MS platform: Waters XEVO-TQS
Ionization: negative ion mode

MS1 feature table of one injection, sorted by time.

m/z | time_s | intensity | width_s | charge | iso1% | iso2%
378.990 | 502 | 5.9e6 | 18 | - | - | -
182.734 | 504 | 5.5e6 | 33 | - | - | -
180.301 | 506 | 1.0e7 | 69 | - | - | -
159.489 | 506 | 7.4e6 | 59 | - | - | -
212.895 | 506 | 5.3e6 | 45 | - | - | -
182.606 | 506 | 5.2e6 | 22 | - | - | -
147.258 | 508 | 9.1e6 | 73 | - | - | -
393.012 | 508 | 8.5e6 | 45 | - | - | -
181.325 | 508 | 8.2e6 | 45 | - | - | -
393.268 | 508 | 7.4e6 | 59 | - | - | -
159.425 | 508 | 6.6e6 | 39 | - | - | -
227.110 | 510 | 1.1e7 | 20 | - | - | -
224.357 | 510 | 1.1e7 | 33 | - | - | -
224.293 | 510 | 1.1e7 | 16 | - | - | -
226.534 | 510 | 1.1e7 | 77 | - | - | -
225.189 | 510 | 1.1e7 | 22 | - | - | -
341.022 | 510 | 1.1e7 | 43 | - | - | -
136.243 | 510 | 1.0e7 | 47 | - | - | -
226.342 | 510 | 1.0e7 | 39 | - | - | -
340.894 | 510 | 9.6e6 | 49 | - | - | -
226.470 | 510 | 9.6e6 | 61 | - | - | -
160.065 | 510 | 8.0e6 | 114 | - | - | -
160.129 | 510 | 7.4e6 | 67 | - | - | -
379.118 | 510 | 7.4e6 | 33 | - | - | -
225.125 | 512 | 1.0e7 | 88 | - | - | -
226.406 | 512 | 9.9e6 | 27 | - | - | -
159.937 | 512 | 9.7e6 | 69 | - | - | -
341.086 | 512 | 8.8e6 | 55 | - | - | -
341.470 | 512 | 8.1e6 | 33 | - | - | -
392.948 | 512 | 7.7e6 | 59 | - | - | -
393.332 | 512 | 6.0e6 | 20 | - | - | -
212.767 | 514 | 7.5e6 | 63 | - | - | -
393.140 | 516 | 9.2e6 | 53 | - | - | -
341.278 | 516 | 9.0e6 | 39 | - | - | -
410.555 | 516 | 7.9e6 | 47 | - | - | -
182.798 | 516 | 7.0e6 | 51 | - | - | -
461.648 | 518 | 9.2e6 | 18 | - | - | -
424.321 | 518 | 9.1e6 | 51 | - | - | -
424.385 | 518 | 8.1e6 | 51 | - | - | -
182.734 | 518 | 5.9e6 | 20 | - | - | -
250.098 | 520 | 1.0e7 | 73 | - | - | -
396.470 | 520 | 1.0e7 | 47 | - | - | -
212.959 | 520 | 9.1e6 | 24 | - | - | -
168.390 | 520 | 7.7e6 | 53 | - | - | -
397.110 | 520 | 7.0e6 | 18 | - | - | -
392.820 | 520 | 6.2e6 | 20 | - | - | -
392.756 | 520 | 6.1e6 | 43 | - | - | -
395.637 | 522 | 9.0e6 | 47 | - | - | -
212.895 | 522 | 7.7e6 | 12 | - | - | -
409.595 | 522 | 7.1e6 | 47 | - | - | -
378.862 | 522 | 6.3e6 | 22 | - | - | -
146.681 | 524 | 1.1e7 | 59 | - | - | -
327.512 | 524 | 1.0e7 | 43 | - | - | -
61.443 | 524 | 9.5e6 | 35 | - | - | -
341.150 | 524 | 9.1e6 | 43 | - | - | -
423.937 | 524 | 8.8e6 | 43 | - | - | -
135.474 | 524 | 7.9e6 | 24 | - | - | -
182.670 | 524 | 7.7e6 | 22 | - | - | -
341.406 | 526 | 9.5e6 | 24 | - | - | -
297.802 | 526 | 9.0e6 | 39 | - | - | -
424.257 | 526 | 8.1e6 | 33 | - | - | -
396.534 | 526 | 7.7e6 | 24 | - | - | -
708.642 | 526 | 7.6e6 | 24 | - | - | -
297.930 | 528 | 1.0e7 | 47 | - | - | -
395.701 | 528 | 9.7e6 | 53 | - | - | -
424.193 | 528 | 8.7e6 | 49 | - | - | -
213.151 | 528 | 7.8e6 | 16 | - | - | -
393.076 | 528 | 7.1e6 | 51 | - | - | -
491.163 | 528 | 6.7e6 | 37 | - | - | -
395.765 | 530 | 1.1e7 | 51 | - | - | -
393.204 | 530 | 9.4e6 | 49 | - | - | -
708.130 | 530 | 9.1e6 | 27 | - | - | -
423.809 | 530 | 8.2e6 | 47 | - | - | -
491.547 | 530 | 7.2e6 | 20 | - | - | -
490.970 | 530 | 7.0e6 | 27 | - | - | -
313.553 | 530 | 6.3e6 | 14 | - | - | -
382.128 | 530 | 6.2e6 | 16 | - | - | -
396.918 | 530 | 5.7e6 | 18 | - | - | -
312.849 | 532 | 1.2e7 | 45 | - | - | -
298.186 | 532 | 1.1e7 | 43 | - | - | -
424.129 | 532 | 1.1e7 | 47 | - | - | -
410.491 | 532 | 1.0e7 | 51 | - | - | -
708.514 | 532 | 1.0e7 | 29 | - | - | -
645.583 | 532 | 9.9e6 | 45 | - | - | -
298.378 | 532 | 8.7e6 | 39 | - | - | -
491.291 | 532 | 8.2e6 | 35 | - | - | -
424.001 | 532 | 8.2e6 | 51 | - | - | -
248.241 | 532 | 8.2e6 | 69 | - | - | -
224.357 | 532 | 8.0e6 | 39 | - | - | -
382.256 | 532 | 8.0e6 | 14 | - | - | -
126.765 | 532 | 7.6e6 | 24 | - | - | -
127.085 | 532 | 7.3e6 | 24 | - | - | -
136.307 | 532 | 7.1e6 | 20 | - | - | -
491.611 | 532 | 7.0e6 | 24 | - | - | -
409.659 | 534 | 1.1e7 | 53 | - | - | -
247.281 | 534 | 1.1e7 | 57 | - | - | -
62.339 | 534 | 1.1e7 | 43 | - | - | -
708.706 | 534 | 8.0e6 | 27 | - | - | -
491.419 | 534 | 7.7e6 | 27 | - | - | -
491.035 | 534 | 6.9e6 | 14 | - | - | -
120.105 | 534 | 6.5e6 | 18 | - | - | -
249.970 | 536 | 1.2e7 | 65 | - | - | -
424.065 | 536 | 9.8e6 | 53 | - | - | -
312.785 | 536 | 9.2e6 | 51 | - | - | -
120.041 | 536 | 8.1e6 | 22 | - | - | -
692.829 | 536 | 7.0e6 | 20 | - | - | -
691.805 | 538 | 1.1e7 | 37 | - | - | -
645.647 | 538 | 1.1e7 | 45 | - | - | -
250.034 | 538 | 1.1e7 | 69 | - | - | -
135.667 | 538 | 1.1e7 | 47 | - | - | -
298.442 | 538 | 1.0e7 | 29 | - | - | -
692.573 | 538 | 9.5e6 | 29 | - | - | -
708.450 | 538 | 9.4e6 | 29 | - | - | -
135.539 | 538 | 9.3e6 | 31 | - | - | -
340.766 | 538 | 8.6e6 | 45 | - | - | -
645.839 | 538 | 8.4e6 | 39 | - | - | -
327.576 | 538 | 7.6e6 | 16 | - | - | -
316.371 | 538 | 7.2e6 | 20 | - | - | -
709.154 | 538 | 7.0e6 | 22 | - | - | -
182.926 | 538 | 6.7e6 | 57 | - | - | -
126.573 | 538 | 6.4e6 | 14 | - | - | -
317.075 | 538 | 6.1e6 | 14 | - | - | -
298.250 | 540 | 1.1e7 | 47 | - | - | -
312.721 | 540 | 1.1e7 | 47 | - | - | -
313.425 | 540 | 1.0e7 | 49 | - | - | -
297.738 | 540 | 9.9e6 | 49 | - | - | -
393.396 | 540 | 8.5e6 | 45 | - | - | -
646.031 | 540 | 8.5e6 | 22 | - | - | -
127.021 | 540 | 7.7e6 | 22 | - | - | -
212.831 | 540 | 7.7e6 | 41 | - | - | -
250.162 | 540 | 7.6e6 | 73 | - | - | -
169.479 | 540 | 6.9e6 | 18 | - | - | -
709.090 | 540 | 6.5e6 | 14 | - | - | -
298.122 | 542 | 1.1e7 | 43 | - | - | -
298.314 | 542 | 1.1e7 | 41 | - | - | -
146.617 | 542 | 9.9e6 | 75 | - | - | -
135.603 | 542 | 9.8e6 | 47 | - | - | -
249.458 | 542 | 9.5e6 | 75 | - | - | -
316.435 | 542 | 9.5e6 | 33 | - | - | -
297.866 | 542 | 9.3e6 | 45 | - | - | -
126.701 | 542 | 9.3e6 | 33 | - | - | -
126.829 | 542 | 8.7e6 | 27 | - | - | -
708.194 | 542 | 8.5e6 | 27 | - | - | -
213.023 | 542 | 8.4e6 | 71 | - | - | -
119.849 | 542 | 8.3e6 | 20 | - | - | -
423.873 | 542 | 8.1e6 | 49 | - | - | -
213.087 | 542 | 6.9e6 | 35 | - | - | -
708.066 | 542 | 6.8e6 | 24 | - | - | -
708.962 | 542 | 6.4e6 | 27 | - | - | -
645.967 | 542 | 6.3e6 | 33 | - | - | -
645.071 | 544 | 1.0e7 | 41 | - | - | -
708.322 | 544 | 1.0e7 | 29 | - | - | -
708.386 | 544 | 1.0e7 | 35 | - | - | -
708.578 | 544 | 9.6e6 | 33 | - | - | -
708.258 | 544 | 9.5e6 | 27 | - | - | -
146.553 | 544 | 9.4e6 | 75 | - | - | -
708.002 | 544 | 7.9e6 | 16 | - | - | -
645.903 | 544 | 7.1e6 | 20 | - | - | -
340.702 | 547 | 1.0e7 | 47 | - | - | -
340.830 | 547 | 9.5e6 | 47 | - | - | -
700.768 | 549 | 1.2e7 | 10 | - | - | -
692.637 | 549 | 1.1e7 | 33 | - | - | -
692.445 | 549 | 1.1e7 | 35 | - | - | -
645.327 | 549 | 1.0e7 | 41 | - | - | -
691.869 | 549 | 1.0e7 | 39 | - | - | -
491.355 | 549 | 8.9e6 | 37 | - | - | -
700.960 | 549 | 8.2e6 | 12 | - | - | -
491.227 | 549 | 7.8e6 | 39 | - | - | -
701.152 | 549 | 7.7e6 | 8 | - | - | -
255.285 | 549 | 7.0e6 | 27 | - | - | -
701.280 | 549 | 6.6e6 | 8 | - | - | -
763.186 | 549 | 6.6e6 | 12 | - | - | -
692.189 | 551 | 1.2e7 | 37 | - | - | -
692.061 | 551 | 1.0e7 | 39 | - | - | -
692.509 | 551 | 9.8e6 | 43 | - | - | -
692.381 | 551 | 9.2e6 | 37 | - | - | -
700.896 | 551 | 8.8e6 | 10 | - | - | -
692.701 | 551 | 8.5e6 | 31 | - | - | -
491.099 | 551 | 7.8e6 | 29 | - | - | -
458.702 | 551 | 7.3e6 | 12 | - | - | -
763.442 | 551 | 6.5e6 | 8 | - | - | -
226.918 | 555 | 8.0e6 | 12 | - | - | -
157.312 | 555 | 7.1e6 | 16 | - | - | -
156.287 | 555 | 6.4e6 | 14 | - | - | -
158.272 | 555 | 5.5e6 | 16 | - | - | -
226.470 | 557 | 7.2e6 | 16 | - | - | -
226.406 | 557 | 6.7e6 | 14 | - | - | -
227.110 | 557 | 5.5e6 | 10 | - | - | -
224.293 | 557 | 4.6e6 | 10 | - | - | -
136.627 | 559 | 1.1e7 | 10 | - | - | -
137.139 | 559 | 1.0e7 | 6 | - | - | -
136.819 | 559 | 1.0e7 | 12 | - | - | -
137.075 | 559 | 1.0e7 | 14 | - | - | -
136.691 | 559 | 1.0e7 | 12 | - | - | -
136.499 | 559 | 1.0e7 | 10 | - | - | -
136.947 | 559 | 9.7e6 | 12 | - | - | -
134.322 | 559 | 9.6e6 | 10 | - | - | -
255.669 | 559 | 8.1e6 | 14 | - | - | -
136.883 | 559 | 7.6e6 | 16 | - | - | -
132.337 | 559 | 7.0e6 | 10 | - | - | -
136.435 | 559 | 6.9e6 | 10 | - | - | -
257.654 | 559 | 6.6e6 | 14 | - | - | -
135.282 | 559 | 6.1e6 | 10 | - | - | -
137.204 | 559 | 5.5e6 | 8 | - | - | -
136.371 | 559 | 4.7e6 | 10 | - | - | -
227.175 | 559 | 3.8e6 | 12 | - | - | -
133.297 | 559 | 3.6e6 | 10 | - | - | -
278.913 | 559 | 3.5e6 | 16 | - | - | -
255.925 | 561 | 1.1e7 | 18 | - | - | -
255.477 | 561 | 1.1e7 | 20 | - | - | -
255.605 | 561 | 1.1e7 | 14 | - | - | -
255.797 | 561 | 1.1e7 | 8 | - | - | -
234.538 | 561 | 1.1e7 | 10 | - | - | -
234.410 | 561 | 1.1e7 | 12 | - | - | -
255.861 | 561 | 1.0e7 | 14 | - | - | -
255.413 | 561 | 1.0e7 | 12 | - | - | -
255.733 | 561 | 1.0e7 | 10 | - | - | -
136.563 | 561 | 9.8e6 | 8 | - | - | -
159.809 | 561 | 9.4e6 | 22 | - | - | -
137.011 | 561 | 8.9e6 | 16 | - | - | -
255.989 | 561 | 8.9e6 | 14 | - | - | -
255.541 | 561 | 8.9e6 | 14 | - | - | -
234.346 | 561 | 8.5e6 | 10 | - | - | -
146.489 | 561 | 8.5e6 | 82 | - | - | -
160.129 | 561 | 8.0e6 | 16 | - | - | -
257.782 | 561 | 8.0e6 | 8 | - | - | -
255.349 | 561 | 7.8e6 | 16 | - | - | -
253.492 | 561 | 7.7e6 | 8 | - | - | -
230.440 | 561 | 7.4e6 | 10 | - | - | -
257.590 | 561 | 7.3e6 | 8 | - | - | -
133.233 | 561 | 7.2e6 | 14 | - | - | -
256.053 | 561 | 7.2e6 | 8 | - | - | -
253.748 | 561 | 7.0e6 | 8 | - | - | -
257.462 | 561 | 6.8e6 | 6 | - | - | -
256.117 | 561 | 6.7e6 | 14 | - | - | -
257.398 | 561 | 6.4e6 | 8 | - | - | -
236.844 | 561 | 6.2e6 | 14 | - | - | -
257.718 | 561 | 5.7e6 | 10 | - | - | -
253.876 | 561 | 5.6e6 | 8 | - | - | -
253.940 | 561 | 5.6e6 | 8 | - | - | -
236.587 | 561 | 5.5e6 | 10 | - | - | -
253.428 | 561 | 5.2e6 | 8 | - | - | -
236.651 | 561 | 5.1e6 | 12 | - | - | -
233.194 | 561 | 5.0e6 | 10 | - | - | -
257.334 | 561 | 5.0e6 | 8 | - | - | -
253.620 | 561 | 5.0e6 | 8 | - | - | -
146.425 | 561 | 4.9e6 | 8 | - | - | -
236.716 | 561 | 4.1e6 | 10 | - | - | -
258.102 | 561 | 4.0e6 | 8 | - | - | -
236.459 | 561 | 3.7e6 | 10 | - | - | -
135.731 | 561 | 3.5e6 | 10 | - | - | -
236.908 | 561 | 3.4e6 | 14 | - | - | -
135.923 | 561 | 3.3e6 | 12 | - | - | -
322.517 | 561 | 3.2e6 | 8 | - | - | -
253.300 | 561 | 3.0e6 | 8 | - | - | -
259.447 | 561 | 2.7e6 | 8 | - | - | -
278.977 | 561 | 2.6e6 | 10 | - | - | -
191.251 | 563 | 1.1e7 | 8 | - | - | -
234.666 | 563 | 1.1e7 | 10 | - | - | -
190.483 | 563 | 9.6e6 | 8 | - | - | -
159.873 | 563 | 9.1e6 | 16 | - | - | -
159.937 | 563 | 8.7e6 | 20 | - | - | -
159.553 | 563 | 8.6e6 | 16 | - | - | -
160.065 | 563 | 8.5e6 | 14 | - | - | -
230.504 | 563 | 8.4e6 | 10 | - | - | -
159.617 | 563 | 8.1e6 | 14 | - | - | -
161.730 | 563 | 8.1e6 | 8 | - | - | -
174.409 | 563 | 7.9e6 | 8 | - | - | -
159.681 | 563 | 7.4e6 | 16 | - | - | -
160.001 | 563 | 7.4e6 | 20 | - | - | -
159.745 | 563 | 7.1e6 | 14 | - | - | -
230.568 | 563 | 7.0e6 | 10 | - | - | -
161.922 | 563 | 6.7e6 | 10 | - | - | -
162.114 | 563 | 6.1e6 | 8 | - | - | -
257.846 | 563 | 5.8e6 | 10 | - | - | -
162.050 | 563 | 5.7e6 | 8 | - | - | -
159.425 | 563 | 5.5e6 | 12 | - | - | -
225.189 | 563 | 5.1e6 | 12 | - | - | -
159.361 | 563 | 4.3e6 | 14 | - | - | -
240.558 | 563 | 4.2e6 | 10 | - | - | -
240.942 | 563 | 4.0e6 | 8 | - | - | -
236.972 | 563 | 3.9e6 | 10 | - | - | -
240.878 | 563 | 3.2e6 | 16 | - | - | -
136.051 | 563 | 2.9e6 | 12 | - | - | -
259.831 | 563 | 2.8e6 | 10 | - | - | -
324.438 | 563 | 2.4e6 | 10 | - | - | -
234.795 | 565 | 1.1e7 | 12 | - | - | -
230.696 | 565 | 1.1e7 | 10 | - | - | -
234.474 | 565 | 1.0e7 | 12 | - | - | -
234.282 | 565 | 7.5e6 | 10 | - | - | -
231.017 | 565 | 7.4e6 | 10 | - | - | -
235.115 | 565 | 7.3e6 | 12 | - | - | -
230.632 | 565 | 7.2e6 | 10 | - | - | -
230.760 | 565 | 7.2e6 | 10 | - | - | -
230.888 | 565 | 7.0e6 | 10 | - | - | -
230.953 | 565 | 6.9e6 | 10 | - | - | -
232.233 | 565 | 6.6e6 | 10 | - | - | -
159.489 | 565 | 6.4e6 | 16 | - | - | -
161.794 | 565 | 6.4e6 | 8 | - | - | -
225.254 | 565 | 5.9e6 | 12 | - | - | -
231.081 | 565 | 5.8e6 | 10 | - | - | -
236.780 | 565 | 5.3e6 | 14 | - | - | -
161.602 | 565 | 5.2e6 | 8 | - | - | -
236.523 | 565 | 5.0e6 | 14 | - | - | -
160.193 | 565 | 4.7e6 | 12 | - | - | -
161.410 | 565 | 3.8e6 | 8 | - | - | -
236.395 | 565 | 3.6e6 | 10 | - | - | -
324.502 | 565 | 3.4e6 | 8 | - | - | -
240.493 | 565 | 3.2e6 | 10 | - | - | -
259.703 | 565 | 3.0e6 | 8 | - | - | -
160.257 | 565 | 2.6e6 | 10 | - | - | -
223.909 | 565 | 1.9e6 | 10 | - | - | -
232.297 | 567 | 1.1e7 | 12 | - | - | -
230.376 | 567 | 7.5e6 | 10 | - | - | -
233.258 | 567 | 4.0e6 | 20 | - | - | -
164.740 | 571 | 2.1e6 | 14 | - | - | -
238.829 | 571 | 1.7e6 | 12 | - | - | -
164.612 | 571 | 1.1e6 | 14 | - | - | -
62.211 | 573 | 3.2e6 | 31 | - | - | -
241.262 | 573 | 1.3e6 | 12 | - | - | -
61.443 | 573 | 9.6e5 | 10 | - | - | -
325.463 | 575 | 2.1e6 | 12 | - | - | -
61.058 | 577 | 1.3e6 | 14 | - | - | -
61.699 | 583 | 4.0e6 | 33 | - | - | -
338.845 | 583 | 1.0e6 | 10 | - | - | -
339.165 | 583 | 9.8e5 | 14 | - | - | -
283.139 | 583 | 9.7e5 | 20 | - | - | -
190.931 | 587 | 3.3e6 | 14 | - | - | -
297.098 | 589 | 9.4e5 | 16 | - | - | -
190.483 | 591 | 7.4e5 | 12 | - | - | -
95.065 | 595 | 1.6e6 | 18 | - | - | -
